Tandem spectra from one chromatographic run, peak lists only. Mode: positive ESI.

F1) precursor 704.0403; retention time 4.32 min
102.0641; 12 / 107.0724; 13 / 120.0852; 12 / 149.0375; 11 / 177.0648; 9 / 197.1210; 10 / 271.1136; 8 / 312.2201; 13 / 316.1452; 9 / 342.2598; 10 / 374.1941; 10 / 387.2531; 12 / 407.1914; 10 / 415.6747; 13 / 456.8973; 11 / 500.8823; 9 / 529.2883; 13 / 610.0012; 9 / 622.0294; 14 / 644.0090; 100 / 645.0114; 19 / 645.9985; 9

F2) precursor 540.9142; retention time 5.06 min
153.0019; 27 / 182.0706; 7 / 200.9556; 17 / 202.9489; 16 / 203.9593; 8 / 209.0650; 9 / 210.0686; 38 / 211.0721; 9 / 226.0673; 8 / 274.0305; 7 / 285.0876; 7 / 352.9478; 74 / 353.9493; 17 / 354.9449; 64 / 355.9515; 11 / 379.0345; 73 / 380.0349; 37 / 381.0312; 100 / 381.0757; 11 / 382.0344; 16 / 538.9129; 19 / 540.9133; 35

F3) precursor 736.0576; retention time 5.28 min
115.0365; 16 / 152.0278; 12 / 156.9494; 15 / 184.0738; 11 / 307.9326; 12 / 313.0289; 13 / 324.0265; 10 / 326.0118; 11 / 367.2365; 10 / 370.7954; 11 / 384.2512; 13 / 454.8267; 13 / 481.0021; 13 / 497.7602; 11 / 590.2271; 11 / 608.9909; 11 / 621.7575; 10 / 622.0328; 14 / 641.0154; 12 / 644.0128; 100 / 645.0108; 20 / 700.3591; 11

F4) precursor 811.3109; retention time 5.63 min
57.0758; 8 / 184.0751; 6 / 225.0718; 7 / 261.8561; 8 / 268.9970; 8 / 387.7660; 5 / 402.9788; 6 / 409.1654; 9 / 425.1361; 100 / 426.1371; 34 / 426.2093; 7 / 427.1382; 20 / 427.2112; 6 / 474.8311; 6 / 520.1000; 7 / 551.2858; 8 / 639.8549; 6 / 665.1766; 6 / 708.1821; 7 / 734.9703; 6 / 749.0541; 6 / 768.9882; 6

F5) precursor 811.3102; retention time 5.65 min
151.0099; 9 / 187.0334; 10 / 233.9128; 9 / 310.9853; 8 / 352.0265; 9 / 369.2200; 9 / 409.1660; 8 / 414.9824; 9 / 425.1363; 100 / 425.2187; 26 / 426.1432; 21 / 427.1357; 13 / 482.8785; 10 / 510.0265; 11 / 562.8226; 9 / 574.7980; 11 / 617.0526; 8 / 623.9204; 9 / 639.9355; 9 / 652.8227; 8 / 678.3661; 8 / 724.9329; 9

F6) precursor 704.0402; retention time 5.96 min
87.0973; 10 / 106.9676; 9 / 184.0745; 18 / 218.9969; 9 / 249.9137; 11 / 284.0123; 8 / 301.1819; 10 / 307.0751; 8 / 327.1506; 10 / 401.9660; 8 / 569.0269; 10 / 610.1852; 9 / 623.0816; 8 / 639.6842; 9 / 644.0141; 100 / 644.1161; 10 / 644.6056; 11 / 645.0208; 18 / 660.1519; 9 / 666.4130; 8 / 700.9958; 13 / 701.0747; 9

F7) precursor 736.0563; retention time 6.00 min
115.0379; 11 / 184.0739; 18 / 239.0914; 9 / 259.0333; 8 / 285.1123; 7 / 295.1170; 8 / 348.0362; 9 / 408.7940; 9 / 417.1519; 8 / 510.8800; 12 / 570.7402; 10 / 591.5299; 10 / 613.0104; 8 / 621.0837; 8 / 634.8069; 9 / 641.4655; 9 / 644.0112; 100 / 644.0680; 15 / 645.0192; 14 / 646.0073; 8 / 646.9244; 8 / 734.4428; 8

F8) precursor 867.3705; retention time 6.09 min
228.9983; 4 / 437.1919; 9 / 453.1666; 100 / 454.1699; 22 / 455.1677; 14 / 456.1729; 7

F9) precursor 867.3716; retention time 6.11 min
437.1924; 8 / 438.1931; 7 / 453.1679; 100 / 454.1693; 30 / 455.1645; 18

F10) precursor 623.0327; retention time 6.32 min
125.9930; 7 / 289.9414; 7 / 329.9508; 9 / 331.9514; 7 / 351.9612; 10 / 352.9452; 8 / 353.9588; 9 / 373.9607; 7 / 393.9703; 22 / 413.9783; 16 / 415.9763; 19 / 416.9554; 9 / 455.9866; 13 / 457.9792; 8 / 475.9944; 26 / 477.9897; 44 / 478.9777; 9 / 540.0063; 91 / 541.0061; 10 / 558.0157; 37 / 559.0076; 7 / 623.0330; 100

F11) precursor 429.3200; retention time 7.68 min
118.0617; 8 / 130.0676; 7 / 138.0136; 8 / 154.1257; 6 / 162.9476; 6 / 171.0674; 6 / 171.1012; 7 / 182.0594; 8 / 184.0766; 11 / 185.1245; 8 / 188.0707; 5 / 197.1214; 7 / 222.9537; 6 / 231.2482; 5 / 238.2009; 6 / 266.9764; 7 / 303.1793; 6 / 367.2634; 9 / 369.1820; 5 / 413.2393; 5 / 413.2716; 9 / 429.3185; 100

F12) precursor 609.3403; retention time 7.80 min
99.0661; 7 / 104.1127; 10 / 109.0978; 8 / 184.0714; 19 / 190.0933; 8 / 198.1552; 10 / 223.1554; 12 / 244.9732; 8 / 249.2133; 8 / 259.9874; 7 / 264.1773; 11 / 319.2173; 8 / 336.2082; 10 / 433.2559; 8 / 437.3285; 12 / 438.8263; 8 / 440.4226; 10 / 457.2037; 10 / 467.3701; 15 / 483.1931; 11 / 491.1343; 7 / 609.3387; 100

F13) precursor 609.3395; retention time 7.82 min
123.1147; 4 / 124.1203; 4 / 125.0011; 5 / 152.1429; 5 / 156.9916; 4 / 185.0838; 5 / 254.9256; 5 / 278.8965; 5 / 301.1369; 4 / 315.2343; 4 / 372.8997; 4 / 373.2183; 4 / 412.2131; 4 / 441.3283; 4 / 467.3839; 5 / 468.3603; 4 / 474.5323; 4 / 489.0615; 4 / 548.0561; 4 / 566.4642; 4 / 567.3398; 4 / 609.3397; 100

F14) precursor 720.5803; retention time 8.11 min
109.1020; 16 / 125.0011; 12 / 144.0686; 12 / 175.1341; 12 / 184.0728; 100 / 211.0888; 11 / 216.9162; 10 / 258.1382; 10 / 267.2617; 11 / 330.2862; 12 / 339.3026; 11 / 341.3011; 11 / 367.1604; 11 / 374.9140; 11 / 554.3406; 15 / 569.1504; 11 / 576.8398; 11 / 577.5228; 20 / 579.5299; 19 / 607.3867; 12 / 607.5693; 15 / 718.3917; 11

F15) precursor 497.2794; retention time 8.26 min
135.1190; 17 / 142.0831; 14 / 183.0556; 8 / 184.0737; 14 / 213.0368; 10 / 239.1188; 14 / 251.0492; 8 / 253.0637; 16 / 256.0026; 10 / 264.2677; 11 / 341.3082; 8 / 373.2336; 10 / 419.3630; 12 / 441.2185; 32 / 441.2739; 12 / 442.2255; 19 / 444.3609; 8 / 459.2289; 14 / 478.0114; 8 / 494.4348; 12 / 495.2440; 12 / 497.2793; 100

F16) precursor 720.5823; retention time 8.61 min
111.1168; 6 / 127.1191; 10 / 181.0869; 7 / 184.0738; 100 / 195.1002; 8 / 198.8637; 7 / 198.9310; 9 / 233.1806; 8 / 282.2863; 10 / 313.0182; 7 / 479.3249; 6 / 524.3702; 7 / 527.3788; 7 / 575.4906; 9 / 576.5003; 13 / 577.5262; 16 / 579.5427; 12 / 583.4995; 9 / 605.5522; 12 / 625.5151; 9 / 666.4919; 9 / 720.5773; 11

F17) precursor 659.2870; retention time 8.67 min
164.0634; 7 / 205.0930; 8 / 211.1292; 9 / 265.2739; 16 / 282.2831; 12 / 323.2398; 7 / 350.1494; 7 / 353.1838; 9 / 365.9882; 11 / 379.2914; 8 / 391.1680; 8 / 394.0743; 8 / 400.2860; 7 / 439.2112; 13 / 491.3636; 8 / 495.2654; 14 / 528.0001; 7 / 557.1498; 8 / 607.3867; 16 / 616.1495; 10 / 657.6263; 7 / 659.2878; 100

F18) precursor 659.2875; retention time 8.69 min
109.1060; 14 / 140.9056; 13 / 165.1549; 15 / 242.0263; 14 / 264.2690; 31 / 331.1753; 18 / 341.3083; 13 / 363.7591; 12 / 383.1414; 12 / 438.2560; 13 / 439.2123; 12 / 495.2667; 43 / 495.3592; 14 / 520.4980; 14 / 547.3165; 15 / 551.3292; 33 / 579.9612; 17 / 582.2415; 16 / 583.2612; 15 / 607.3891; 11 / 653.3712; 16 / 659.2874; 100

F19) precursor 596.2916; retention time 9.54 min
98.9790; 7 / 141.1676; 7 / 189.0887; 8 / 214.0157; 9 / 253.0627; 8 / 264.2709; 8 / 283.3024; 7 / 309.3223; 11 / 310.3085; 9 / 311.3116; 14 / 312.2967; 7 / 312.3167; 10 / 328.3488; 8 / 361.2761; 7 / 411.3920; 11 / 412.3929; 19 / 441.2211; 9 / 454.3051; 8 / 477.3206; 9 / 497.2762; 13 / 579.3962; 9 / 596.2909; 100

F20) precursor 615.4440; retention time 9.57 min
79.0550; 14 / 87.0460; 14 / 95.0806; 15 / 123.1212; 13 / 125.0966; 14 / 134.0881; 14 / 137.1321; 11 / 144.0756; 17 / 145.0867; 12 / 169.0503; 12 / 213.1141; 13 / 259.1129; 11 / 261.1745; 11 / 267.1385; 14 / 319.1781; 12 / 332.7144; 11 / 373.1644; 13 / 391.8750; 13 / 446.7147; 11 / 477.9809; 12 / 605.0919; 12 / 615.4444; 100

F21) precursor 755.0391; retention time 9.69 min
115.0736; 13 / 117.0908; 27 / 139.0734; 13 / 157.1012; 18 / 175.1301; 27 / 184.0726; 100 / 185.1135; 14 / 186.1234; 36 / 200.1216; 24 / 215.1434; 23 / 231.1634; 17 / 233.1826; 23 / 244.1711; 27 / 257.1776; 13 / 331.2260; 16 / 349.1828; 14 / 384.3797; 16 / 457.2717; 13 / 613.5095; 13 / 669.4644; 13 / 750.6273; 13 / 753.4434; 15

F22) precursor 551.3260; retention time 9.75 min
82.0629; 10 / 101.1083; 11 / 109.1017; 9 / 111.0078; 9 / 121.9549; 9 / 134.0880; 9 / 190.1231; 11 / 239.0878; 12 / 249.1408; 10 / 253.2775; 11 / 264.2681; 27 / 265.2711; 19 / 266.2767; 10 / 278.3454; 11 / 280.2622; 10 / 282.2823; 15 / 311.1040; 11 / 373.3023; 9 / 413.3191; 9 / 494.4343; 9 / 511.2474; 10 / 551.3224; 100

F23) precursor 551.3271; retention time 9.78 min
61.8982; 15 / 106.0710; 15 / 106.9614; 11 / 133.0849; 16 / 146.9145; 13 / 192.1322; 13 / 223.0870; 13 / 236.1495; 12 / 253.2747; 15 / 260.1476; 13 / 264.2659; 49 / 265.3319; 19 / 282.2829; 15 / 295.8719; 12 / 343.2205; 14 / 379.1866; 20 / 392.4144; 13 / 414.2577; 12 / 445.4721; 16 / 474.4023; 15 / 534.5654; 14 / 551.3234; 100

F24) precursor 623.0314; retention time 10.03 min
264.2711; 9 / 268.9841; 10 / 290.9283; 11 / 311.9468; 10 / 331.9569; 11 / 340.3551; 9 / 373.9593; 8 / 373.9805; 10 / 393.9710; 17 / 396.9681; 9 / 413.9753; 16 / 415.9775; 12 / 437.2164; 9 / 455.9883; 11 / 475.9958; 28 / 477.9907; 36 / 540.0064; 90 / 540.0661; 10 / 541.0105; 18 / 558.0206; 26 / 559.0231; 12 / 623.0311; 100

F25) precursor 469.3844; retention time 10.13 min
95.0845; 15 / 124.0871; 13 / 177.1152; 12 / 242.2924; 14 / 243.1719; 12 / 266.3140; 12 / 268.1174; 11 / 270.2459; 12 / 270.2719; 17 / 287.1734; 15 / 308.2674; 11 / 318.7983; 12 / 330.8354; 12 / 381.7885; 11 / 408.1871; 13 / 430.4427; 15 / 447.3286; 11 / 466.4264; 11 / 467.2253; 16 / 467.3688; 18 / 467.4487; 11 / 469.3871; 100

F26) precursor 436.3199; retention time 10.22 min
123.0441; 7 / 149.0182; 8 / 177.1416; 7 / 183.9928; 8 / 210.9875; 7 / 216.9921; 6 / 227.1940; 6 / 251.0933; 7 / 259.1546; 6 / 271.0875; 6 / 303.1374; 6 / 324.1944; 6 / 339.2217; 6 / 361.1619; 7 / 380.2591; 7 / 382.2857; 7 / 384.3600; 7 / 390.2594; 7 / 393.3087; 7 / 408.1829; 6 / 419.3834; 6 / 436.3196; 100

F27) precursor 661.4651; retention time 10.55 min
107.0849; 10 / 109.1030; 9 / 221.0877; 11 / 260.7350; 8 / 264.2701; 14 / 278.2831; 12 / 282.2699; 9 / 292.1774; 9 / 338.1723; 8 / 383.2456; 15 / 405.2227; 16 / 467.3773; 14 / 489.3554; 25 / 495.2654; 14 / 550.4886; 10 / 551.3274; 20 / 607.4011; 11 / 608.3880; 9 / 658.6147; 10 / 659.3417; 19 / 659.6241; 9 / 661.4656; 100

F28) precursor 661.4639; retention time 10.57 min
89.0617; 8 / 109.1007; 10 / 173.1183; 8 / 195.1027; 11 / 222.9801; 8 / 235.1337; 9 / 252.2720; 16 / 264.2694; 18 / 314.3067; 8 / 405.2321; 17 / 406.2268; 11 / 467.3733; 11 / 489.3529; 30 / 490.3559; 30 / 495.3149; 7 / 607.3920; 10 / 610.4239; 8 / 656.1636; 8 / 659.0437; 8 / 659.3432; 8 / 659.6481; 11 / 661.4611; 100

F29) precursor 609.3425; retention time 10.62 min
144.0639; 14 / 144.1093; 19 / 151.1493; 19 / 207.1022; 14 / 217.0218; 18 / 257.2737; 15 / 268.3066; 14 / 283.2661; 18 / 283.2928; 15 / 310.3090; 14 / 311.2831; 13 / 327.3415; 14 / 401.2096; 16 / 521.4209; 14 / 545.3240; 14 / 565.4625; 13 / 566.5786; 19 / 572.5085; 16 / 590.5367; 18 / 607.3900; 25 / 607.5992; 14 / 609.3387; 100

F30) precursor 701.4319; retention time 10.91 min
145.0892; 16 / 157.1277; 14 / 183.9066; 14 / 184.0730; 100 / 200.1244; 12 / 230.0496; 12 / 233.1746; 14 / 243.0263; 11 / 264.2676; 56 / 265.2740; 12 / 266.2524; 14 / 291.2164; 21 / 329.2934; 12 / 502.4912; 16 / 520.5128; 12 / 563.5040; 18 / 605.5532; 15 / 606.5583; 12 / 660.0037; 11 / 661.4804; 12 / 698.9617; 16 / 701.4345; 84

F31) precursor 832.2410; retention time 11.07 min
87.0458; 17 / 117.0908; 25 / 147.0643; 13 / 159.1037; 12 / 175.1344; 13 / 184.0715; 13 / 203.1290; 15 / 221.0905; 14 / 229.1404; 12 / 239.1010; 32 / 261.1881; 15 / 281.0925; 14 / 285.0188; 15 / 300.0618; 13 / 355.0718; 100 / 355.1259; 15 / 356.0681; 18 / 413.1105; 15 / 503.1092; 26 / 505.1013; 13 / 829.0061; 12 / 829.4812; 17

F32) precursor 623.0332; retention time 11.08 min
121.0633; 12 / 163.0136; 11 / 191.0648; 13 / 248.9834; 12 / 256.8814; 12 / 289.9458; 18 / 290.0000; 12 / 331.9473; 14 / 373.9870; 12 / 382.0413; 11 / 393.9745; 19 / 408.4002; 11 / 413.9781; 13 / 415.9736; 20 / 455.9884; 15 / 456.9830; 18 / 475.9946; 18 / 477.9923; 32 / 540.0070; 77 / 541.0189; 33 / 558.0174; 33 / 623.0355; 100

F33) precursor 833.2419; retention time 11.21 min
149.0421; 33 / 184.0753; 24 / 191.0016; 14 / 215.9687; 14 / 225.0393; 14 / 239.0954; 44 / 278.9598; 14 / 286.0159; 14 / 295.0977; 29 / 299.0630; 27 / 303.0615; 16 / 344.9871; 14 / 355.0690; 100 / 356.0774; 42 / 359.0289; 17 / 370.1565; 15 / 373.0813; 22 / 416.0384; 17 / 417.0610; 16 / 429.0896; 18 / 431.0889; 15 / 559.9356; 14

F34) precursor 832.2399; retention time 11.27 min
115.0741; 13 / 186.1292; 15 / 200.1217; 15 / 221.0870; 13 / 225.0402; 29 / 239.0977; 15 / 240.0925; 16 / 288.6812; 16 / 295.1101; 19 / 299.0628; 36 / 300.0637; 14 / 355.0688; 100 / 356.0720; 23 / 357.0694; 15 / 359.0217; 31 / 386.9837; 13 / 413.0976; 14 / 415.0299; 29 / 416.0365; 13 / 429.0879; 30 / 503.1066; 21 / 760.4872; 25

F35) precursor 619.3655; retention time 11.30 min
147.9594; 26 / 205.0355; 30 / 252.2849; 30 / 270.1550; 26 / 311.3001; 26 / 374.0475; 30 / 391.0287; 26 / 399.0530; 30 / 415.9717; 29 / 416.9497; 37 / 455.9912; 30 / 475.9917; 28 / 477.9878; 29 / 540.0079; 100 / 540.0744; 26 / 557.9999; 30 / 558.0328; 53 / 573.3527; 64 / 616.5669; 36 / 617.5510; 40 / 617.5832; 35 / 619.3668; 97

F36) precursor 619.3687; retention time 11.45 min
128.0803; 25 / 135.0014; 24 / 181.0952; 22 / 289.1173; 29 / 289.1714; 21 / 329.9578; 33 / 342.7682; 25 / 351.9614; 38 / 354.9420; 23 / 393.9762; 30 / 406.2021; 22 / 413.9714; 23 / 455.9861; 21 / 477.9951; 51 / 521.1757; 22 / 540.0043; 100 / 541.0178; 35 / 556.7374; 23 / 558.0170; 45 / 560.5101; 23 / 617.5384; 31 / 619.3678; 92

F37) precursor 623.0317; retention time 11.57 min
169.0507; 15 / 210.1053; 14 / 212.9183; 16 / 216.9150; 15 / 220.9607; 14 / 242.2866; 17 / 245.1758; 17 / 270.9879; 14 / 289.9482; 14 / 336.9453; 17 / 393.9716; 21 / 399.0982; 15 / 439.2102; 21 / 475.9953; 34 / 477.9878; 19 / 496.2762; 14 / 540.0055; 67 / 558.0121; 29 / 619.3486; 22 / 620.5956; 19 / 621.3698; 15 / 623.0295; 100

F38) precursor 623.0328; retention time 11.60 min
120.0070; 13 / 150.9342; 14 / 175.9242; 15 / 183.0128; 14 / 189.1545; 13 / 206.9769; 13 / 268.9822; 12 / 310.3337; 13 / 311.9430; 11 / 332.9396; 12 / 393.9751; 31 / 415.9711; 13 / 457.9949; 13 / 475.9857; 20 / 476.9216; 12 / 477.9946; 23 / 540.0103; 61 / 558.0158; 20 / 620.3621; 12 / 620.5997; 14 / 621.3563; 12 / 623.0305; 100

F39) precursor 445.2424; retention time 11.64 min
123.0841; 10 / 137.0650; 11 / 158.9658; 8 / 166.1275; 7 / 168.0727; 13 / 173.0850; 12 / 217.0806; 9 / 272.2513; 10 / 295.1858; 8 / 300.1518; 12 / 311.1753; 12 / 316.1886; 10 / 330.2325; 12 / 331.2267; 8 / 353.2217; 9 / 359.2245; 11 / 388.1506; 10 / 399.2386; 58 / 400.2297; 12 / 438.8856; 10 / 443.3017; 12 / 445.2372; 100

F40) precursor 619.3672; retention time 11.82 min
95.0925; 27 / 127.1485; 37 / 175.1265; 34 / 229.9204; 33 / 261.2203; 33 / 265.1967; 28 / 270.0779; 27 / 309.9528; 48 / 313.2054; 27 / 331.9610; 40 / 333.9566; 32 / 363.9344; 28 / 371.9607; 27 / 411.2260; 28 / 413.9878; 29 / 463.3845; 28 / 540.0084; 71 / 541.0161; 28 / 558.0135; 68 / 616.2839; 28 / 617.4612; 37 / 619.3661; 100

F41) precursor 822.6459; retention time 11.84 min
157.1239; 12 / 176.1116; 9 / 207.1423; 11 / 264.2585; 12 / 265.2483; 9 / 297.0945; 12 / 311.2908; 11 / 337.1717; 14 / 403.2390; 9 / 431.3347; 11 / 485.3022; 10 / 616.6339; 11 / 628.6129; 9 / 630.6375; 10 / 687.0253; 19 / 690.6408; 9 / 708.5960; 10 / 766.5716; 17 / 803.6024; 12 / 818.5706; 11 / 820.5623; 10 / 822.6446; 100

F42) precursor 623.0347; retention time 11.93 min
123.9922; 19 / 163.0672; 22 / 191.9619; 22 / 196.9737; 18 / 245.9360; 19 / 255.2278; 19 / 266.9930; 18 / 289.9429; 30 / 341.2136; 20 / 364.2567; 19 / 393.9648; 35 / 413.9821; 22 / 421.4101; 19 / 429.0426; 18 / 476.9918; 24 / 477.9906; 49 / 478.0362; 18 / 540.0080; 100 / 558.0181; 19 / 619.3646; 19 / 620.3684; 31 / 623.0338; 99

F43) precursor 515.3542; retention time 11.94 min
114.1380; 12 / 133.0798; 14 / 149.1327; 11 / 180.1176; 9 / 184.8868; 12 / 206.8879; 14 / 245.0795; 14 / 256.2586; 10 / 274.2690; 14 / 276.1222; 10 / 283.2622; 21 / 307.8111; 10 / 320.9785; 9 / 344.3013; 14 / 411.2742; 14 / 455.3407; 11 / 469.3176; 19 / 497.4862; 9 / 512.4973; 14 / 513.2018; 13 / 513.5200; 22 / 515.3542; 100

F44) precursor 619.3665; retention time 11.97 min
201.0141; 16 / 203.1306; 14 / 284.2704; 16 / 287.9488; 14 / 289.9359; 14 / 299.2978; 17 / 331.9583; 15 / 349.9597; 17 / 371.1683; 14 / 411.9845; 14 / 413.9749; 35 / 415.9731; 19 / 477.9802; 33 / 503.8101; 17 / 517.3342; 14 / 540.0073; 77 / 558.0190; 32 / 573.3553; 18 / 575.3702; 14 / 591.3529; 16 / 617.4330; 16 / 619.3631; 100

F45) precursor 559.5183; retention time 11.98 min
163.1532; 43 / 224.2198; 37 / 226.9486; 35 / 255.2432; 44 / 288.9481; 34 / 311.3080; 65 / 313.2013; 33 / 393.0095; 38 / 410.2180; 36 / 413.4088; 50 / 418.2365; 32 / 425.3195; 33 / 431.1732; 38 / 457.2855; 31 / 471.3206; 38 / 501.1944; 37 / 513.3315; 34 / 516.3156; 37 / 519.9902; 50 / 556.5815; 54 / 557.5962; 37 / 559.5186; 100

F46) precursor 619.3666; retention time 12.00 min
132.9834; 16 / 175.0762; 22 / 289.9425; 18 / 343.2098; 19 / 351.9820; 17 / 354.0286; 15 / 375.9502; 22 / 389.1885; 16 / 393.9813; 19 / 415.9799; 18 / 429.2808; 19 / 439.3348; 19 / 455.9940; 18 / 475.9846; 29 / 477.9861; 20 / 540.0070; 41 / 558.0135; 20 / 573.4170; 15 / 615.7095; 17 / 617.3690; 20 / 617.5931; 27 / 619.3687; 100

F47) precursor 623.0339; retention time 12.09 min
237.1197; 17 / 245.9456; 17 / 311.0178; 17 / 340.3516; 17 / 397.2029; 16 / 409.2212; 17 / 413.9741; 24 / 414.9576; 18 / 416.0088; 22 / 417.2504; 17 / 423.2734; 23 / 455.9846; 22 / 476.0018; 26 / 477.9948; 45 / 478.9839; 17 / 510.3154; 20 / 540.0118; 88 / 558.0144; 17 / 619.3651; 19 / 619.4566; 17 / 621.4150; 22 / 623.0343; 100

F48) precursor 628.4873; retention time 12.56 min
83.0438; 5 / 90.9836; 5 / 154.9659; 5 / 158.9617; 5 / 195.0032; 5 / 243.7925; 5 / 265.1833; 4 / 356.0663; 4 / 402.8914; 5 / 461.2979; 5 / 501.4973; 5 / 544.2844; 5 / 558.5983; 5 / 560.5015; 100 / 560.6308; 5 / 561.0889; 5 / 561.5021; 53 / 562.5060; 16 / 607.3049; 4

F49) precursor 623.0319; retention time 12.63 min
81.0292; 25 / 125.9878; 24 / 152.9879; 27 / 163.1534; 24 / 168.0056; 26 / 209.0407; 25 / 215.1285; 23 / 232.9322; 25 / 253.1139; 29 / 264.2708; 27 / 318.8877; 30 / 419.2256; 25 / 455.9840; 26 / 476.0005; 37 / 540.0055; 51 / 541.0129; 40 / 559.0262; 23 / 560.4979; 37 / 620.3704; 60 / 620.4135; 25 / 620.5994; 28 / 623.0322; 100

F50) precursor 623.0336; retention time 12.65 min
123.0158; 21 / 204.2176; 21 / 226.9581; 25 / 228.1306; 20 / 231.0794; 19 / 264.2685; 24 / 291.9402; 24 / 329.9547; 21 / 353.9546; 20 / 437.2174; 23 / 444.0523; 20 / 455.9809; 23 / 476.0040; 32 / 477.9917; 56 / 496.0776; 22 / 540.0067; 94 / 541.0116; 23 / 558.0203; 57 / 562.5034; 25 / 619.3713; 47 / 620.4076; 22 / 623.0318; 100

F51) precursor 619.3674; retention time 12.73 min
90.9722; 27 / 198.0880; 29 / 247.9345; 23 / 293.1667; 25 / 301.0782; 27 / 331.9534; 24 / 337.6822; 33 / 346.1545; 24 / 353.9555; 26 / 381.3069; 24 / 391.9656; 31 / 400.1982; 31 / 415.0146; 41 / 477.9861; 27 / 537.3915; 33 / 540.0096; 81 / 558.0150; 34 / 573.3592; 67 / 574.3546; 36 / 597.6192; 29 / 600.0709; 24 / 619.3668; 100

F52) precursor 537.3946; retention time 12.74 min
121.1069; 1 / 225.1641; 2 / 252.2689; 3 / 253.2701; 2 / 256.2624; 3 / 264.2683; 34 / 265.2729; 6 / 272.0145; 2 / 282.2784; 11 / 283.2822; 2 / 284.2974; 2 / 299.3028; 2 / 300.3089; 1 / 311.2959; 2 / 370.2103; 2 / 535.4987; 2 / 537.3932; 100

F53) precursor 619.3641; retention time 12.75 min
100.9586; 19 / 177.1125; 21 / 211.9675; 21 / 222.9741; 23 / 244.0343; 22 / 248.0065; 23 / 253.9584; 20 / 264.2709; 36 / 328.2191; 22 / 331.9498; 27 / 415.9651; 21 / 417.8216; 22 / 455.9864; 30 / 477.9886; 27 / 537.3934; 46 / 537.4694; 19 / 540.0026; 66 / 541.0029; 24 / 558.0142; 29 / 560.5985; 20 / 598.7471; 22 / 619.3647; 100

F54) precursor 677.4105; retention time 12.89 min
309.2701; 8 / 363.1264; 9 / 371.1668; 9 / 380.3956; 10 / 409.0352; 11 / 417.2493; 12 / 439.2031; 20 / 495.2612; 85 / 496.2784; 22 / 500.4382; 9 / 537.3953; 18 / 538.3940; 12 / 539.4026; 12 / 551.3262; 100 / 552.3353; 13 / 562.2052; 9 / 607.3909; 77 / 608.3959; 24 / 663.4523; 65 / 664.4575; 10 / 675.5683; 9 / 677.4071; 40

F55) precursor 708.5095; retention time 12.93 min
439.1600; 10 / 439.2107; 18 / 440.2104; 12 / 495.2674; 83 / 495.3186; 15 / 496.2704; 36 / 498.2752; 14 / 537.1108; 11 / 551.3282; 100 / 551.9681; 12 / 552.3337; 46 / 553.3439; 21 / 607.3916; 58 / 608.3967; 32 / 609.3948; 13 / 611.5106; 11 / 663.4525; 44 / 663.5355; 11 / 664.4547; 30 / 664.5367; 15 / 665.4515; 12 / 705.4372; 13

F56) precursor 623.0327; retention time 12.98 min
123.9986; 33 / 185.1110; 30 / 247.9411; 38 / 257.0982; 29 / 289.9478; 44 / 290.9283; 30 / 303.9724; 37 / 351.9559; 61 / 458.9850; 28 / 475.9917; 69 / 477.0302; 28 / 477.9970; 52 / 478.9918; 28 / 537.3922; 50 / 540.0031; 74 / 558.0239; 28 / 605.2932; 29 / 619.3568; 43 / 620.3698; 33 / 620.4468; 30 / 621.4136; 39 / 623.0357; 100

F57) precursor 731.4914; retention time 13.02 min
685.4314; 9 / 686.4385; 100 / 687.4409; 70 / 688.4413; 26 / 689.4373; 6 / 728.4775; 4

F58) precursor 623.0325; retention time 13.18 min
87.0418; 17 / 103.0064; 14 / 200.9512; 15 / 216.9233; 32 / 226.9512; 25 / 269.9350; 18 / 274.9325; 18 / 290.9362; 15 / 331.9567; 31 / 353.9584; 19 / 393.9730; 22 / 415.9742; 16 / 455.9954; 23 / 456.9986; 22 / 476.0008; 16 / 477.9926; 45 / 540.0071; 54 / 541.0253; 26 / 547.3502; 15 / 558.0161; 26 / 620.3746; 30 / 623.0324; 100

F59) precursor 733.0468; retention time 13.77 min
214.8571; 9 / 246.1507; 11 / 377.0093; 9 / 397.0404; 8 / 407.2039; 7 / 510.8304; 8 / 521.8743; 9 / 536.7695; 7 / 543.0743; 7 / 580.4737; 8 / 587.3378; 11 / 592.8232; 10 / 611.8246; 7 / 613.9604; 7 / 620.7715; 9 / 622.0383; 14 / 633.9506; 8 / 640.8159; 7 / 641.5054; 7 / 644.0137; 100 / 645.0058; 18 / 713.7423; 6

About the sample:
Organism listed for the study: Homo sapiens
Mass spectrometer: maXis
Preparation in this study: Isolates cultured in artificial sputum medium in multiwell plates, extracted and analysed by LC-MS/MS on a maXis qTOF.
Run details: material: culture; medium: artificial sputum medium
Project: CF Strains ASM Media
